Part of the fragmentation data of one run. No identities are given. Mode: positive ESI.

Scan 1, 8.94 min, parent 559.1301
223.0615 8
224.0635 5
225.0403 13
226.0415 6
227.0445 6
285.0106 11
287.0064 7
299.0606 7
300.0612 6
301.0553 11
355.0697 7
357.0698 14
559.1313 100

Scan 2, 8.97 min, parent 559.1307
73.0474 4
91.0561 6
223.0641 11
224.0620 5
225.0426 8
225.0669 5
227.0454 5
228.0418 4
285.0071 5
287.0078 7
299.0619 8
300.0590 4
301.0613 12
356.0717 5
357.0646 14
358.0665 5
559.1294 100

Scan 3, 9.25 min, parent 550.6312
550.6285 100

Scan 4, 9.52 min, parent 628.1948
167.0562 7
223.0636 67
224.0632 9
225.0437 28
266.9983 8
281.0494 14
285.0096 40
286.0105 9
287.0116 7
297.0835 10
299.0616 62
300.0630 13
301.0612 7
355.0698 100
356.0709 42
357.0679 20
359.0283 30
360.0274 8
371.1010 28
372.1015 8
373.0911 8
429.0829 9

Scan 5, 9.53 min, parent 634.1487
223.0644 6
224.0656 3
225.0507 5
226.0429 3
285.0110 3
286.0054 3
287.0039 3
288.0028 3
300.0618 3
301.0609 5
355.0720 7
356.0704 8
357.0677 15
358.0677 9
359.0653 4
361.0320 3
372.1079 3
374.0995 6
376.0876 3
432.0853 3
634.1501 100

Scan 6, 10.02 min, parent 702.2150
167.0554 11
223.0629 46
225.0444 17
281.0473 13
285.0104 35
297.0833 11
299.0619 53
300.0618 12
301.0605 10
341.0192 9
355.0701 100
356.0709 40
357.0676 20
359.0284 43
360.0277 19
361.0251 10
371.1009 36
372.1013 13
373.0909 10
429.0889 28
430.0886 11
445.1243 8

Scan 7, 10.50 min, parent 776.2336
167.0567 10
184.0729 32
223.0633 31
225.0439 13
281.0514 10
285.0105 29
297.0811 12
299.0612 48
300.0621 15
301.0567 7
355.0700 100
356.0703 29
357.0672 24
359.0275 42
360.0287 15
361.0275 9
371.1010 31
372.1023 10
373.0905 10
429.0895 21
430.0923 8
445.1187 10

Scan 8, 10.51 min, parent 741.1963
147.0668 13
149.0449 27
167.0553 46
184.0747 18
221.0839 11
225.0435 22
239.0945 37
281.0498 17
285.0105 16
299.0613 100
300.0624 25
301.0637 25
341.0193 12
344.9761 14
355.0680 19
356.0685 13
359.0276 58
360.0306 18
361.0272 16
415.0342 25
416.0369 10
429.0856 9

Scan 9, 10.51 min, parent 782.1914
184.0723 36
223.0622 6
225.0514 3
227.0428 3
285.0114 8
287.0088 4
299.0616 5
301.0599 9
302.0675 3
355.0691 9
356.0721 11
357.0661 13
358.0687 8
359.0297 6
360.0249 6
361.0237 4
372.1050 3
373.1003 4
374.1035 3
375.1031 3
782.1882 100

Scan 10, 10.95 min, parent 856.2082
223.0648 12
224.0647 8
225.0605 9
285.0088 8
299.0604 16
300.0602 10
301.0628 10
302.0611 5
355.0711 43
356.0699 30
357.0692 35
358.0672 13
359.0270 16
360.0312 9
361.0267 14
371.1015 13
372.1039 13
373.0988 14
430.0896 7
431.0891 7
432.0912 6
856.2068 100

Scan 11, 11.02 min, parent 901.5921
157.1212 3
417.2518 4
475.2841 4
625.2603 5
626.2618 3
765.5027 4
766.5015 3
898.7641 3
899.6182 3
901.5990 100

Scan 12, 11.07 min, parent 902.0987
157.1251 4
475.2842 4
533.3216 7
591.3711 6
625.2643 7
707.4603 3
765.5001 3
899.1216 3
902.0986 100

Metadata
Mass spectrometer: maXis
Sample: run type: blank; method: C18 RP-UHPLC, positive mode LC-MS/MS, Bruker maXis Impact
Title: GFOP - Food - Plate22 grain complex
